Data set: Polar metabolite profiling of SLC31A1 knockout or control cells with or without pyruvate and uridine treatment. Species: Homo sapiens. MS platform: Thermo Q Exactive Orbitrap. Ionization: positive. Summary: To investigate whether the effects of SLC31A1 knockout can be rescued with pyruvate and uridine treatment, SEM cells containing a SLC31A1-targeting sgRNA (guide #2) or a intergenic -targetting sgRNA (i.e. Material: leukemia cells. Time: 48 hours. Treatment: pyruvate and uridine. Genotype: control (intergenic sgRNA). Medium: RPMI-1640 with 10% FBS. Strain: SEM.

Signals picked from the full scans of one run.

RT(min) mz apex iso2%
1.95 292.109 5.7e4 -
1.95 216.159 4.7e4 -
1.98 229.199 2.6e5 -
1.98 393.158 1.8e5 -
1.98 209.153 1.6e5 -
1.98 810.673 9.9e4 -
1.98 195.138 9.2e4 -
1.98 517.330 7.7e4 -
1.98 254.211 7.2e4 -
1.98 237.185 6.0e4 -
1.98 907.600 5.8e4 -
1.98 256.227 5.7e4 -
1.98 464.281 5.0e4 -
2.00 214.180 1.8e5 -
2.00 114.037 8.6e4 -
2.00 403.123 8.1e4 -
2.00 294.115 6.9e4 -
2.00 265.164 5.5e4 -
2.00 189.069 5.1e4 -
2.03 352.131 2.5e5 -
2.03 356.013 2.0e5 -
2.03 193.159 1.3e5 -
2.03 207.159 1.2e5 -
2.03 217.107 9.9e4 -
2.03 200.164 9.8e4 -
2.03 175.148 9.7e4 -
2.03 267.159 4.3e4 -
2.05 380.163 2.0e5 -
2.05 473.082 1.9e5 -
2.05 208.169 1.1e5 -
2.05 241.170 9.4e4 -
2.05 242.175 5.7e4 -
2.05 812.668 5.0e4 -
2.08 250.063 2.2e5 -
2.08 163.133 1.5e5 -
2.08 320.069 1.3e5 -
2.08 91.054 8.3e4 -
2.08 211.133 5.9e4 -
2.08 307.110 5.7e4 -
2.10 357.087 2.7e5 -
2.10 380.035 2.3e5 -
2.10 309.126 2.2e5 -
2.10 180.175 1.6e5 -
2.10 378.986 1.6e5 -
2.10 161.046 1.5e5 -
2.10 337.102 1.3e5 -
2.10 476.305 1.3e5 -
2.10 517.120 9.8e4 -
2.10 350.059 8.2e4 -
2.10 373.061 8.0e4 -
2.10 191.143 7.5e4 -
2.10 432.309 6.7e4 -
2.10 186.149 6.7e4 -
2.10 84.064 6.2e4 -
2.10 171.185 5.2e4 -
2.10 220.133 4.2e4 -
2.13 198.185 3.1e5 -
2.13 450.320 9.4e4 -
2.13 162.038 8.9e4 -
2.13 972.727 7.7e4 -
2.13 163.148 7.6e4 -
2.13 238.044 6.1e4 -
2.13 281.195 6.0e4 -
2.13 120.081 5.2e4 -
2.13 266.173 4.5e4 -
2.13 208.154 4.2e4 -
2.15 343.294 1.5e5 -
2.15 216.196 1.4e5 -
2.15 252.098 1.4e5 -
2.15 183.101 9.5e4 -
2.15 193.061 8.8e4 -
2.15 181.159 7.3e4 -
2.15 158.081 6.1e4 -
2.15 414.299 5.6e4 -
2.15 286.248 4.8e4 -
2.15 337.111 4.2e4 -
2.18 193.143 3.0e5 -
2.18 388.253 2.5e5 -
2.18 122.096 2.4e5 -
2.18 237.169 2.3e5 -
2.18 236.047 1.9e5 -
2.18 516.008 1.5e5 -
2.18 210.170 1.1e5 -
2.18 302.243 9.9e4 -
2.18 164.074 9.6e4 -
2.18 167.106 7.6e4 -
2.18 139.075 6.8e4 -
2.18 270.170 5.8e4 -
2.18 260.185 5.3e4 -
2.20 230.175 2.5e5 -
2.20 451.062 1.1e5 -
2.20 156.138 9.2e4 -
2.20 165.102 7.7e4 -
2.20 232.108 7.6e4 -
2.20 247.088 6.6e4 -
2.20 158.096 6.1e4 -
2.20 228.159 6.0e4 -
2.23 344.226 2.5e5 -
2.23 180.102 1.9e5 -
2.23 749.613 1.2e5 -
2.23 223.154 1.1e5 -
2.23 207.124 1.0e5 -
2.23 313.966 8.6e4 -
2.23 219.113 8.3e4 -
2.23 156.081 8.2e4 -
2.23 153.091 7.0e4 -
2.23 499.098 6.6e4 -
2.23 202.086 6.2e4 -
2.23 758.594 5.8e4 -
2.25 300.201 3.7e5 -
2.25 224.029 2.6e5 -
2.25 283.174 2.6e5 -
2.25 427.094 2.3e5 -
2.25 338.097 2.2e5 -
2.25 166.050 2.1e5 -
2.25 432.084 1.6e5 -
2.25 198.112 1.2e5 -
2.25 702.534 1.1e5 -
2.25 277.081 9.0e4 -
2.25 213.160 8.1e4 -
2.25 251.175 7.8e4 -
2.25 310.110 7.7e4 -
2.25 219.057 7.7e4 -
2.25 866.653 7.6e4 -
2.25 732.580 7.1e4 -
2.25 223.140 6.9e4 -
2.25 142.123 6.0e4 -
2.25 331.139 5.6e4 -
2.25 281.139 5.4e4 -
2.28 151.086 3.1e5 -
2.28 87.623 3.1e5 -
2.28 870.988 1.5e5 -
2.28 322.102 1.3e5 -
2.28 336.064 1.2e5 -
2.28 81.394 1.1e5 -
2.28 261.087 1.1e5 -
2.28 842.652 1.1e5 -
2.28 302.195 1.1e5 -
2.28 405.139 1.0e5 -
2.28 206.092 9.6e4 -
2.28 787.658 9.2e4 -
2.28 231.124 8.1e4 -
2.28 310.248 7.5e4 -
2.28 868.670 6.8e4 -
2.28 447.095 6.2e4 -
2.28 158.117 6.0e4 -
2.28 152.107 5.6e4 -
2.30 349.067 3.1e5 -
2.30 198.149 2.8e5 -
2.30 133.076 2.8e5 -
2.30 446.991 2.8e5 -
2.30 250.118 2.5e5 -
2.30 365.007 2.2e5 -
2.30 196.097 2.2e5 -
2.30 398.045 2.2e5 -
2.30 369.037 2.1e5 -
2.30 409.029 1.9e5 -
2.30 174.149 1.9e5 -
2.30 211.108 1.9e5 -
2.30 227.102 1.9e5 -
2.30 528.179 1.7e5 -
2.30 439.026 1.7e5 -
2.30 461.009 1.7e5 -
2.30 367.004 1.6e5 -
2.30 462.966 1.3e5 -
2.30 817.644 1.2e5 -
2.30 400.242 1.2e5 -
2.30 216.159 1.1e5 -
2.30 220.071 1.0e5 -
2.30 421.016 8.5e4 -
2.30 283.072 8.0e4 -
2.30 818.634 7.7e4 -
2.30 248.103 7.3e4 -
2.30 136.076 7.1e4 -
2.30 347.083 6.4e4 -
2.30 749.575 5.4e4 -
2.33 394.068 2.5e5 -
2.33 178.097 1.5e5 -
2.33 423.150 1.5e5 -
2.33 437.045 1.2e5 -
2.33 568.989 1.0e5 -
2.33 258.170 8.8e4 -
2.33 785.645 7.1e4 -
2.33 315.010 6.4e4 -
2.35 370.045 2.6e5 -
2.35 343.038 8.9e4 -
2.35 186.112 6.5e4 -
2.35 161.165 6.2e4 -
2.38 160.133 7.6e4 -
2.38 237.098 6.2e4 -
2.38 449.111 5.5e4 -
2.38 870.685 5.5e4 -
2.38 707.027 5.2e4 -
2.40 241.082 1.9e5 -
2.40 129.102 1.0e5 -
2.40 177.112 9.1e4 -
2.40 386.019 7.6e4 -
2.40 299.003 5.0e4 -
2.43 212.149 3.1e5 -
2.43 208.016 2.6e5 -
